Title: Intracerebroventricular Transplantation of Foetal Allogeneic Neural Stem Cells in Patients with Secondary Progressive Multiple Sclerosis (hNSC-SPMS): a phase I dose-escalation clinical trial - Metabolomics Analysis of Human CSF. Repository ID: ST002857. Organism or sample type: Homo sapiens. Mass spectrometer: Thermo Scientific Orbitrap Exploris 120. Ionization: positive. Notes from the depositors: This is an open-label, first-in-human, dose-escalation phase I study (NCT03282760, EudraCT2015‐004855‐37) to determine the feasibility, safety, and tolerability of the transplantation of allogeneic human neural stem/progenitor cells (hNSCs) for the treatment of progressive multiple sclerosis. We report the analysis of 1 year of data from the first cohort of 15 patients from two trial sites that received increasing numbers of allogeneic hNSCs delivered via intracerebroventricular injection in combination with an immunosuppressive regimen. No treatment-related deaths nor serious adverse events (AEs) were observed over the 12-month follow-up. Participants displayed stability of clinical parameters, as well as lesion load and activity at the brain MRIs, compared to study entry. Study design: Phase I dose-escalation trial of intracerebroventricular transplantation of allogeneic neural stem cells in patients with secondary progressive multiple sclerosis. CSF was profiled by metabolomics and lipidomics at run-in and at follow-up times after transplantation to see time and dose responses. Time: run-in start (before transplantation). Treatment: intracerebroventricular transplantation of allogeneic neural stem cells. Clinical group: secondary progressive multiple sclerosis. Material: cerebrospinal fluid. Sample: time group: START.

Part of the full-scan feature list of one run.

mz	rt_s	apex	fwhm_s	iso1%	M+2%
90.0085	3	1.0e6	6	-	-
98.5122	3	2.6e7	7	-	-
89.5069	3	1.6e7	7	-	-
141.9586	3	5.0e6	6	3	-
182.9851	3	4.4e6	6	5	-
159.9692	3	2.0e6	6	-	-
87.0042	3	1.7e6	7	-	-
97.5146	3	1.6e6	7	-	-
131.9743	3	9.9e5	7	-	-
88.5092	3	9.2e5	6	-	-
110.0202	4	5.4e6	7	-	-
113.9638	4	4.2e6	7	2	-
99.0138	4	1.9e6	6	-	-
154.9902	4	1.7e6	6	5	-
77.9988	4	1.3e6	7	-	-
118.5278	4	1.0e6	7	-	-
100.5104	14	1.2e6	1	-	-
89.5069	15	4.6e6	21	-	-
111.0204	15	1.5e6	21	-	-
74.0965	32	1.3e6	33	-	-
81.5207	35	4.8e6	2	1	2
70.0125	35	2.6e6	2	-	-
90.5260	35	7.3e6	2	-	-
74.5306	35	7.1e6	2	-	-
74.0323	35	6.2e6	2	-	-
79.0179	35	1.9e6	2	-	-
102.0340	35	1.1e6	2	-	-
241.9996	36	7.0e6	2	23	29
95.0440	36	4.6e6	2	-	-
265.0156	36	3.8e6	2	20	28
96.5529	36	2.9e6	2	-	-
74.0334	36	2.3e6	2	-	-
223.9890	36	2.3e6	2	23	27
94.5468	36	2.2e6	3	-	-
125.9864	36	2.1e6	2	-	-
82.5372	36	1.5e8	2	1	-
73.5318	36	5.4e7	2	0	-
94.0452	36	3.1e7	2	0	-
151.0352	36	2.7e7	2	12	15
83.5360	36	2.4e7	2	-	-
